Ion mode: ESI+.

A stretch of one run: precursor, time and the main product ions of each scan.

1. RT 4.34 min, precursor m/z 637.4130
637.4126 100, 635.3718 26, 634.3675 7, 635.2850 3, 251.1306 3, 323.1789 3, 206.1688 3, 377.2141 3, 275.1763 3, 309.1628 3, 619.3793 3, 298.6732 3, 219.0743 3, 263.1296 3, 307.1693 3, 375.1891 3, 264.1314 3, 541.2982 3, 161.1293 3, 145.0961 3, 257.1727 3, 377.1797 3

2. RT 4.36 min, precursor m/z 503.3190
503.3188 100, 501.2839 5, 163.0733 5, 501.2344 5, 93.0747 4, 487.3517 4, 165.0876 3, 127.0757 3, 449.3165 3, 227.1306 3, 237.1474 3, 359.2185 3, 145.1018 3, 483.2681 3, 303.1730 3, 263.0753 3, 489.2954 3, 193.1536 3, 368.2175 3, 447.2941 3, 391.2069 2, 485.2456 2

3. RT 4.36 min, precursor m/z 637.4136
637.4132 100, 635.3752 44, 634.3575 15, 537.2737 7, 437.2421 6, 151.1089 6, 349.1979 6, 309.1574 6, 353.2416 5, 293.1582 5, 157.0894 5, 227.1246 5, 325.1970 4, 139.0744 4, 305.2174 4, 635.2079 4, 125.0717 4, 291.1826 4, 355.2305 4, 635.1085 4, 133.1030 3, 635.4844 3

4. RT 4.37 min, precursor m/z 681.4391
681.4407 100, 679.3976 16, 678.3817 11, 349.1982 10, 302.1748 7, 352.1745 7, 276.1530 6, 385.2056 6, 495.2322 6, 629.3621 6, 679.2195 5, 141.1011 5, 172.0853 5, 282.1472 5, 305.1694 5, 321.1728 5, 407.2162 5, 250.1236 5, 334.1630 5, 627.3810 5, 660.3100 5, 99.0494 5

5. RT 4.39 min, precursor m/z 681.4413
681.4399 100, 679.3339 13, 679.4042 10, 678.3746 9, 679.2521 7, 353.2312 5, 184.0736 5, 337.2215 5, 365.1885 5, 423.1156 5, 381.1873 4, 671.3988 4, 385.1329 4, 151.0347 4, 163.1167 4, 246.1983 4, 349.0811 4, 265.0971 4, 449.2622 4, 495.2281 4, 625.3905 4, 659.3584 4

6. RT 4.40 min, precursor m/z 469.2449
469.2449 100, 467.2299 44, 466.2498 39, 293.1762 21, 435.2663 18, 125.1012 16, 95.0532 15, 431.2826 13, 451.2448 13, 137.0980 12, 451.2713 12, 433.2545 11, 123.0419 11, 283.1516 11, 109.0617 11, 183.1354 10, 355.1209 10, 225.1049 10, 179.1362 9, 119.0892 9, 454.3666 9, 321.1332 9

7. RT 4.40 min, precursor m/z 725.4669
725.4679 100, 723.3824 25, 723.4724 20, 722.3769 20, 723.4312 15, 392.2178 14, 184.0762 13, 722.2304 10, 280.1381 9, 375.1949 9, 279.1906 9, 246.1086 8, 450.2250 8, 477.0993 8, 721.3682 8, 191.0281 8, 470.2179 8, 536.2054 8, 439.1004 7, 293.1138 7, 381.2318 7, 415.2137 7

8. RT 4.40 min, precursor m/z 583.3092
581.3535 100, 580.3597 76, 583.3098 70, 581.2877 36, 423.2362 26, 451.2263 20, 227.1263 17, 247.1287 17, 409.2153 16, 245.0416 15, 217.1579 13, 109.0961 12, 367.2220 12, 549.3002 12, 173.1368 11, 141.0870 11, 295.2303 11, 422.2523 11, 564.3204 11, 249.1533 11, 411.7050 11, 107.0459 11

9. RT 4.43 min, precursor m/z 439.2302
439.2335 100, 436.2753 18, 437.2632 16, 437.2123 14, 419.2477 8, 294.1184 7, 305.2169 7, 312.1261 6, 245.1345 6, 267.1168 6, 309.0864 5, 329.0995 5, 205.1214 5, 251.1232 5, 185.0093 5, 199.1466 5, 298.1548 5, 309.9453 5, 333.6695 5, 119.0757 5, 151.1111 5, 161.0915 5

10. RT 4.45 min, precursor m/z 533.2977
533.2990 100, 531.2903 57, 125.0956 15, 419.2380 15, 227.1284 14, 517.3104 13, 515.3035 12, 531.3581 12, 387.2103 12, 335.1746 10, 388.2156 10, 477.2683 10, 355.2126 10, 175.0934 9, 167.1066 9, 345.2024 9, 151.0772 8, 415.2336 8, 497.2751 8, 294.2197 7, 499.2971 7, 189.0945 7

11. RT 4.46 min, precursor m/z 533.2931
531.2901 100, 373.2246 39, 191.1058 33, 249.1472 33, 515.2899 32, 193.1243 29, 165.0958 26, 227.1258 24, 343.1940 20, 477.2855 20, 393.2260 19, 99.0432 19, 267.1642 19, 331.1428 19, 517.3279 18, 151.1134 17, 125.0954 16, 123.0434 16, 327.1593 16, 231.1335 16, 351.1732 15, 415.1487 15

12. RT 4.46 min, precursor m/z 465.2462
465.2486 100, 463.2276 35, 463.2704 34, 445.2941 10, 139.0778 10, 450.3087 10, 263.2063 9, 433.2511 9, 294.1488 9, 267.1171 9, 462.2964 9, 279.1594 8, 363.2091 8, 261.1675 8, 153.0219 8, 191.1058 8, 133.1020 7, 429.2553 7, 405.2373 7, 347.2278 7, 462.3398 7, 234.1092 6

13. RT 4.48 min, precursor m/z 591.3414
589.3157 100, 589.2744 68, 387.2393 67, 555.3133 66, 171.1036 61, 267.1922 47, 245.1483 44, 573.3187 43, 431.2201 40, 571.3082 39, 157.0940 38, 573.3619 38, 589.3916 38, 165.0887 37, 233.1126 36, 345.1446 36, 557.3323 34, 150.1015 33, 125.1006 33, 175.1138 33, 586.2850 33, 293.1260 32

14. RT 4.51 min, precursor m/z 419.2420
419.2395 100, 227.1264 28, 399.2334 25, 245.1371 20, 417.2291 17, 233.1140 10, 417.2820 9, 401.2451 9, 109.1013 7, 246.1468 6, 173.1127 6, 189.0921 6, 141.0928 5, 167.0601 5, 261.0691 5, 185.1332 4, 361.2096 4, 405.2162 4, 183.1001 4, 301.2284 4, 107.1014 4, 193.1208 4

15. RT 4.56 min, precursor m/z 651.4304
651.4301 100, 649.3520 15, 247.1276 6, 649.2636 6, 315.1888 6, 253.1134 5, 335.1794 5, 291.1689 5, 648.3763 5, 93.0710 5, 361.1499 5, 468.2270 5, 648.3314 5, 173.1139 5, 576.3640 4, 267.1258 4, 164.0938 4, 351.2122 4, 435.2207 4, 189.0168 4, 259.0835 4, 607.3169 4

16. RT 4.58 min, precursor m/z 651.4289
651.4279 100, 649.3553 16, 649.4126 4, 167.1049 4, 603.3164 4, 163.0727 4, 135.0828 3, 221.1288 3, 353.1928 3, 409.1970 3, 267.1205 3, 648.3413 3, 227.1257 3, 435.2369 3, 634.3351 3, 399.2434 2, 331.1526 2, 442.2190 2, 207.1036 2, 361.2289 2, 113.0652 2, 221.0805 2

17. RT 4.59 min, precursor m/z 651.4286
651.4285 100, 649.3581 12, 648.3887 9, 143.1041 5, 649.3113 5, 184.0715 4, 383.2533 4, 211.0634 4, 151.0744 3, 125.0963 3, 437.9915 3, 355.1891 3, 335.2186 3, 631.3644 3, 181.0364 3, 291.1446 3, 227.0585 3, 386.7202 3, 312.2003 3, 371.2549 3, 241.1371 3, 295.1556 3

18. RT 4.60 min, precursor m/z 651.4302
651.4306 100, 649.3551 12, 335.1854 6, 649.3139 5, 648.3229 5, 648.3842 4, 227.1260 4, 228.1286 4, 133.0960 3, 577.3005 3, 633.3467 3, 365.1960 3, 242.1390 3, 349.1971 3, 171.1073 3, 336.1777 3, 615.3334 3, 207.0996 3, 307.1497 3, 181.0150 2, 589.3304 2, 647.2892 2

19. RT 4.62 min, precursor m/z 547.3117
373.2233 100, 529.2971 97, 355.2099 85, 545.3373 68, 227.1287 60, 401.2220 41, 387.2004 40, 245.1409 39, 213.1138 39, 231.1184 39, 511.2873 38, 530.3074 37, 359.2085 35, 545.2737 32, 189.1095 32, 512.2945 32, 387.2363 30, 341.2007 29, 544.2773 29, 511.3194 26, 369.2272 23, 402.2162 23

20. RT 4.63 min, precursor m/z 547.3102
529.3008 100, 511.2921 46, 359.2080 41, 373.2231 38, 387.2016 36, 227.1284 36, 547.3070 32, 355.2080 28, 189.1109 27, 530.3004 26, 369.2224 25, 545.3491 23, 213.1142 23, 245.1400 20, 545.2724 20, 401.2108 15, 341.2013 15, 369.1873 14, 374.2302 13, 360.2075 13, 383.2079 13, 415.2335 12

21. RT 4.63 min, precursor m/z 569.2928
569.2955 100, 566.3724 25, 567.3134 20, 567.3844 8, 183.1059 8, 395.2015 6, 409.2218 5, 381.1849 5, 307.1919 5, 415.2386 4, 423.1965 4, 267.1179 4, 410.2232 4, 477.2047 3, 365.2373 3, 381.1335 3, 386.2624 3, 437.2206 3, 305.1516 3, 438.2236 3, 565.3320 3, 177.0063 3

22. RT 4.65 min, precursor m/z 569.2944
569.2940 100, 567.3149 21, 566.3741 19, 382.1853 7, 415.2282 7, 227.1265 6, 381.1875 5, 409.2161 5, 251.1240 5, 125.0968 4, 377.2276 3, 347.1782 3, 397.2213 3, 496.2979 3, 293.1763 3, 566.3034 3, 93.0700 3, 549.3561 3, 211.0678 3, 551.2945 3, 243.1592 3, 382.1466 3

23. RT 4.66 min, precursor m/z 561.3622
561.3592 100, 559.3279 13, 559.2523 7, 227.1260 6, 558.3278 6, 542.3284 6, 365.2282 5, 189.1141 5, 185.1299 4, 541.3090 4, 559.4034 4, 293.2089 4, 229.0701 4, 547.3766 4, 115.0748 4, 527.3642 4, 275.1318 4, 275.1970 3, 355.2134 3, 363.2131 3, 447.2764 3, 246.1405 3

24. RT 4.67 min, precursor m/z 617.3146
540.0064 100, 227.1285 55, 615.3132 51, 393.9661 51, 285.9493 41, 558.0139 37, 245.9364 36, 269.9401 34, 311.9421 34, 292.9167 33, 413.9786 33, 329.9640 32, 475.9967 32, 477.9919 32, 290.9206 30, 212.9125 27, 287.9484 27, 373.9688 27, 291.9377 25, 415.2370 25, 333.2042 25, 411.1977 23

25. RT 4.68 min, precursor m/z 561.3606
561.3565 100, 559.3145 9, 541.2964 8, 355.2122 5, 559.2592 4, 400.2387 4, 507.3194 3, 279.1615 3, 268.1451 3, 250.1894 3, 479.3018 3, 558.3185 3, 293.1231 3, 364.0668 3, 542.3120 3, 321.1326 3, 363.2137 3, 228.1330 3, 364.1126 3, 420.7247 3, 503.2995 3, 525.3479 3

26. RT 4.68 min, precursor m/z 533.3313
533.3236 100, 531.2972 57, 373.2169 23, 515.3199 17, 497.3069 16, 518.3184 13, 345.2247 13, 249.1474 13, 157.0878 13, 355.2100 12, 125.0985 12, 184.0710 11, 218.0987 10, 530.3049 10, 164.0796 9, 227.1352 9, 513.2785 9, 373.1399 9, 193.1196 9, 217.1465 8, 285.2010 8, 175.0713 8

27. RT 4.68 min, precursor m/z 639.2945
637.3375 100, 636.3951 88, 637.3939 86, 637.2972 68, 636.3381 62, 191.1078 51, 207.1220 40, 177.1270 38, 228.1324 36, 123.0792 34, 565.2702 33, 387.2469 31, 635.3649 30, 125.0963 30, 301.1680 30, 160.0668 28, 229.1823 27, 375.2047 27, 162.0639 26, 273.1670 26, 462.2643 26, 415.2000 25

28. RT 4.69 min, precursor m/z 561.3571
561.3584 100, 559.3337 10, 527.3019 4, 125.0970 4, 227.1237 4, 189.1261 3, 541.3201 3, 399.2032 3, 199.1167 3, 361.2437 3, 231.1260 3, 402.1944 3, 139.1146 3, 243.0866 2, 445.2628 2, 447.2714 2, 214.1034 2, 166.0458 2, 189.1126 2, 359.2197 2, 369.2081 2, 401.2182 2

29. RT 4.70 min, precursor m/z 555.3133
555.3166 100, 553.2831 24, 227.1283 10, 395.2046 8, 139.0772 8, 367.2083 7, 325.2091 6, 539.3525 6, 409.2206 6, 279.1969 5, 101.0613 5, 184.0760 5, 396.2098 5, 245.1274 5, 175.1333 5, 521.3444 4, 283.1677 4, 233.1670 4, 99.0794 4, 365.2361 4, 331.2292 4, 541.3079 4

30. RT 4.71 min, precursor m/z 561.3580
561.3557 100, 559.3292 22, 487.2662 6, 321.1704 5, 541.3538 4, 315.2009 4, 363.2099 4, 541.2992 4, 399.2002 4, 171.1075 4, 505.3148 4, 545.3550 4, 95.0481 4, 407.2019 4, 263.1151 4, 227.1287 4, 522.3579 3, 127.0744 3, 143.0334 3, 385.2406 3, 191.1129 3, 439.2640 3

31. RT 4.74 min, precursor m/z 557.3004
555.3102 100, 557.3024 46, 245.1408 39, 227.1287 38, 539.3497 22, 267.1572 17, 554.2988 17, 209.1583 15, 95.0852 14, 519.3408 13, 395.2094 13, 538.3134 13, 213.1089 13, 121.0631 12, 207.1458 12, 521.3308 12, 391.1052 12, 139.1142 11, 537.3510 11, 225.1552 11, 523.3257 11, 125.0981 11

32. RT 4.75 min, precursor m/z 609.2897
609.2889 100, 209.0770 18, 607.3049 15, 607.3425 15, 227.1269 12, 606.3668 12, 606.4062 11, 606.3036 7, 427.2330 7, 435.1966 7, 249.1050 7, 424.2056 6, 588.3322 6, 163.1098 6, 539.2838 6, 298.1621 5, 357.1891 5, 123.0964 5, 179.0783 5, 193.1132 5, 189.1225 5, 245.0734 5

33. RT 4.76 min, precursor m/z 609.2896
609.2894 100, 607.3258 15, 607.3771 10, 606.3352 8, 209.0812 5, 423.1971 5, 435.2006 5, 607.2687 5, 606.3977 4, 588.3569 4, 129.0534 3, 415.2271 3, 424.2084 3, 605.3505 3, 419.2412 3, 307.1877 3, 363.1739 2, 401.2193 2, 213.1245 2, 179.1044 2, 79.0455 2, 458.1926 2

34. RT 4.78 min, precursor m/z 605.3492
603.3746 100, 227.1326 98, 603.3157 69, 171.1007 52, 387.2367 50, 170.1128 38, 603.2713 36, 417.2471 33, 414.2516 30, 602.3599 29, 569.3430 28, 121.1000 28, 567.3058 26, 588.3345 26, 569.2909 26, 399.2042 26, 245.1381 25, 99.0455 20, 151.0420 20, 197.0793 20, 550.3358 19, 175.0808 19

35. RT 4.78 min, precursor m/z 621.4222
621.4169 100, 540.0055 70, 619.3795 31, 246.9204 26, 558.0171 23, 413.9778 22, 329.9588 21, 475.9892 21, 393.9751 15, 289.9451 14, 477.9863 12, 290.9292 12, 245.9368 12, 287.9450 11, 455.9940 11, 331.9474 11, 274.9312 11, 411.9899 10, 208.9646 10, 351.9635 9, 391.9708 9, 352.9415 8

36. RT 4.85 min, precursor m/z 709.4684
709.4736 100, 707.3886 8, 707.3289 7, 706.3983 5, 707.4724 4, 97.1022 3, 249.0852 3, 409.2347 3, 547.3488 3, 222.1000 3, 335.1841 2, 376.9890 2, 393.2686 2, 392.1809 2, 281.2131 2, 207.1030 2, 518.2538 2, 590.3561 2, 379.1949 2, 441.3175 2, 463.2097 2, 323.2247 2

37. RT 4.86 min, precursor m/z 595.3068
595.3089 100, 593.3348 25, 175.1337 20, 233.1765 19, 117.0887 13, 407.2020 12, 592.3506 10, 349.2610 6, 435.1992 6, 221.0768 4, 277.2121 4, 145.1027 4, 293.1297 4, 577.3118 4, 209.0775 3, 291.1699 3, 418.2276 3, 575.3207 3, 351.2188 3, 192.1060 3, 187.1640 3, 577.3762 3

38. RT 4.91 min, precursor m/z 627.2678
627.2667 100, 625.3204 40, 624.3138 32, 227.1297 25, 245.0721 24, 624.0381 23, 457.1738 18, 440.1639 16, 609.3375 13, 611.3095 13, 263.0799 13, 171.0995 12, 439.1706 11, 591.3652 10, 151.1125 10, 213.1141 10, 249.0652 10, 624.4359 10, 227.0512 9, 593.3074 9, 624.3994 9, 315.2214 9

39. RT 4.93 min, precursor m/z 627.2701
624.3086 100, 627.2720 63, 625.3097 56, 624.0371 28, 263.0845 16, 453.1697 15, 625.3803 14, 245.0691 13, 623.3052 13, 439.1676 11, 227.1291 10, 457.1672 10, 307.1797 10, 249.0646 9, 133.0888 9, 227.0618 9, 435.2037 9, 441.2137 9, 189.1116 8, 211.0956 8, 221.1229 7, 228.1328 7

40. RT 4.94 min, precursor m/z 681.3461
681.3493 100, 679.3384 54, 679.4211 41, 309.1736 20, 678.3569 17, 665.3770 13, 183.1106 13, 253.0942 12, 342.1751 12, 509.2366 12, 143.1080 11, 391.1980 11, 123.0392 11, 305.1697 11, 265.1214 11, 367.2084 11, 291.1944 10, 433.2713 10, 519.2526 10, 379.2444 9, 227.1373 9, 663.3625 9

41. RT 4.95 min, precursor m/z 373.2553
373.2549 100, 219.1399 6, 371.2826 6, 340.6603 5, 209.1007 5, 341.3755 5, 371.2188 4, 201.0344 4, 245.0669 4, 337.6741 4, 334.1739 4, 206.0900 3, 228.0985 3, 342.9093 3, 195.1452 3, 200.1049 3, 279.1278 3, 307.2005 3, 349.2174 3, 125.0895 3, 357.2161 3, 93.0707 3

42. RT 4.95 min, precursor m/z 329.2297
329.2319 100, 327.1904 14, 97.1059 11, 283.1758 9, 293.2102 9, 224.1057 9, 77.0080 8, 149.0126 8, 95.0883 8, 159.1187 8, 223.1348 7, 305.0958 7, 155.1134 6, 306.1078 6, 116.0818 6, 277.1382 6, 153.0251 6, 172.9916 6, 140.1075 5, 151.0373 5, 245.0687 5, 247.2227 5

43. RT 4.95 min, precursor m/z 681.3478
681.3503 100, 679.3370 34, 679.4083 33, 678.3972 24, 493.2358 16, 203.1135 11, 412.2216 10, 679.4837 10, 375.1352 10, 661.4413 10, 502.3155 10, 211.0953 9, 95.0965 9, 607.3913 9, 201.0878 9, 121.1244 8, 187.1129 8, 437.2077 8, 593.2898 8, 336.2191 8, 414.2562 8, 453.1831 8

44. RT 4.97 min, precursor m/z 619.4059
619.3989 100, 617.3618 30, 540.0062 26, 558.0143 24, 477.9956 18, 475.9899 15, 393.9663 15, 245.9381 13, 289.9438 12, 227.1268 12, 331.9532 11, 455.9849 10, 125.0961 9, 287.9446 9, 413.9706 9, 290.9260 9, 617.2990 8, 437.2130 8, 254.9277 8, 583.3199 8, 329.9552 7, 309.9470 7

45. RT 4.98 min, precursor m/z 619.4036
619.4026 100, 540.0059 36, 558.0157 18, 617.3607 17, 477.9881 10, 393.9691 9, 267.9429 9, 413.9789 8, 331.9546 8, 289.9428 8, 229.9224 7, 287.9472 7, 246.9200 7, 599.3542 6, 243.9379 6, 352.9428 6, 411.9849 5, 415.9786 5, 311.9466 5, 247.9279 5, 245.9404 5, 248.9780 5

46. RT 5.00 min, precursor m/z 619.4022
619.4011 100, 540.0075 30, 475.9953 17, 617.3632 15, 558.0154 14, 287.9438 13, 331.9571 12, 247.9296 11, 477.9915 11, 245.9365 11, 413.9806 8, 351.9567 7, 599.3531 7, 541.0208 7, 393.9756 7, 559.0244 6, 411.9829 6, 289.9468 6, 311.9476 6, 248.9068 5, 269.9364 5, 455.9806 5

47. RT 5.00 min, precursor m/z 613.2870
613.2948 100, 611.3334 69, 611.3097 61, 453.1800 28, 245.0714 22, 425.1836 19, 429.2510 19, 301.0922 17, 423.2002 16, 227.1257 15, 263.0806 15, 227.0600 15, 387.1671 14, 610.3302 14, 437.2176 14, 595.3400 14, 425.2722 14, 141.0910 13, 451.2297 12, 610.2892 12, 597.3398 11, 243.1175 11

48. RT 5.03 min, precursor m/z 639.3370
639.3400 100, 637.3183 75, 636.4083 24, 636.3039 22, 452.2249 16, 189.1100 15, 217.1201 14, 437.1933 14, 577.3687 14, 155.0997 14, 175.0746 14, 333.1941 14, 291.1053 14, 469.2298 14, 451.2216 13, 213.1196 13, 479.2840 13, 143.1079 12, 261.2052 12, 397.2332 12, 193.0794 12, 603.4274 12

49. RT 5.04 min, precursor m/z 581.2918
581.2947 100, 579.3506 41, 579.3060 32, 107.0862 12, 123.0841 12, 578.3453 9, 165.1290 8, 225.1053 8, 157.1209 8, 99.0431 8, 397.2283 8, 230.1201 7, 141.0920 7, 578.4131 7, 399.3402 7, 424.1970 7, 445.2489 7, 561.3478 7, 255.1528 6, 199.0405 6, 282.1936 6, 547.3646 6

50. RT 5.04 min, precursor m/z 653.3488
653.3488 100, 651.3489 36, 651.3349 33, 651.4130 25, 650.3650 14, 650.3348 13, 125.0967 12, 227.1286 12, 181.1001 10, 397.2205 10, 409.2157 9, 338.2369 9, 337.2386 9, 339.1397 9, 267.1179 8, 468.2661 8, 341.1459 8, 381.1938 8, 592.2805 7, 467.2191 7, 335.2170 7, 393.2625 7

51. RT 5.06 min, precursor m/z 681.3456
681.3440 100, 679.4561 36, 679.3361 34, 493.2431 11, 437.2069 8, 663.4111 8, 678.3533 8, 267.1262 7, 678.3928 7, 238.1962 6, 189.0875 6, 177.1223 5, 125.0937 5, 175.1188 5, 238.1225 5, 337.2527 5, 145.0642 5, 211.7740 5, 365.1728 5, 433.2773 4, 198.0896 4, 209.1230 4

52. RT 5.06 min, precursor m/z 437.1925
437.1965 100, 435.2684 61, 391.1504 16, 298.0119 15, 435.2289 13, 193.0868 12, 409.1456 12, 135.0619 11, 123.0761 10, 319.6656 10, 372.1932 10, 416.2195 10, 99.0833 9, 183.1014 9, 218.0886 9, 227.1162 9, 395.2394 9, 81.0754 9, 199.1151 9, 331.2025 9, 398.2258 9, 167.1057 9

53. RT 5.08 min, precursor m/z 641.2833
641.2802 100, 453.1801 77, 227.1267 62, 245.0722 42, 471.1928 34, 625.3217 29, 227.0564 28, 639.3155 27, 263.0815 24, 639.3865 22, 209.0481 19, 638.3767 18, 469.2452 14, 337.2259 13, 403.2544 13, 415.1642 13, 397.1416 11, 623.3707 11, 285.0970 11, 638.3284 11, 173.1368 11, 183.1131 11

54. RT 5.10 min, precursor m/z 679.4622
679.4602 100, 677.3475 3, 677.3112 3, 676.3684 3, 677.4006 3, 263.0859 2, 184.0751 2, 493.2401 2, 123.0448 2, 177.0598 2, 153.1298 2, 371.2487 2, 677.4531 2, 161.1283 2, 409.2202 2, 415.2354 1, 227.1246 1, 275.2049 1, 453.2437 1, 292.1363 1, 363.1710 1, 641.2903 1

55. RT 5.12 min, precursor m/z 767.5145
767.5120 100, 765.4355 13, 764.4274 11, 765.4073 10, 765.4946 5, 763.4692 4, 764.3003 3, 184.0713 3, 277.1596 3, 447.2448 3, 399.2123 3, 93.0756 3, 175.0963 3, 683.5972 3, 203.1484 3, 407.2536 3, 259.0829 2, 763.3993 2, 267.1184 2, 382.1907 2, 578.1976 2, 194.0793 2

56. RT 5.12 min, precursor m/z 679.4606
679.4609 100, 677.3884 2, 677.3169 2, 227.1284 1, 267.1212 1, 623.3411 1, 676.3969 1, 125.0942 1, 437.2146 1, 184.0751 1, 471.2682 1, 491.2251 1, 407.2390 1, 489.2604 1, 209.1226 1, 213.1213 1

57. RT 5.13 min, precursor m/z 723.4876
723.4867 100, 721.3736 5, 721.4164 5, 720.3832 3, 720.4418 3, 184.0717 3, 227.1294 2, 415.2326 2, 125.0995 2, 674.3414 1, 703.4092 1, 145.0998 1, 199.1556 1, 335.2137 1, 549.3575 1, 413.2214 1, 406.6959 1, 719.4402 1, 407.2445 1, 410.2267 1, 572.2307 1, 192.1014 1

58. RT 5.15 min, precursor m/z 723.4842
723.4856 100, 721.4150 5, 721.3837 4, 720.3747 4, 184.0731 3, 409.2276 2, 720.4272 2, 245.1351 2, 707.3965 2, 225.1678 1, 163.0852 1, 720.3186 1, 677.5023 1, 125.0943 1, 154.0920 1, 335.2222 1, 306.1635 1, 311.1743 1, 703.4410 1, 407.2225 1, 437.1771 1, 479.2910 1

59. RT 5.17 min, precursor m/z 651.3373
651.3354 100, 649.3587 47, 635.3204 22, 649.4238 20, 193.1271 17, 648.4015 15, 648.3544 14, 251.1196 13, 335.2212 13, 349.1921 13, 184.0770 12, 379.2109 12, 389.2301 12, 227.1275 12, 635.3737 11, 107.0869 11, 85.0673 11, 460.2336 11, 197.0613 10, 473.2533 10, 605.0955 10, 99.0392 10

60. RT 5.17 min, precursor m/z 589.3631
587.3120 100, 571.3467 87, 401.2547 83, 227.1251 82, 553.3365 72, 387.2325 63, 587.3535 56, 429.2545 54, 381.2468 53, 137.0608 49, 139.1106 49, 125.0947 45, 415.2328 44, 199.0996 44, 369.2227 44, 351.2076 42, 587.2430 41, 241.1390 39, 570.3669 39, 171.1023 37, 586.2984 36, 307.1637 35
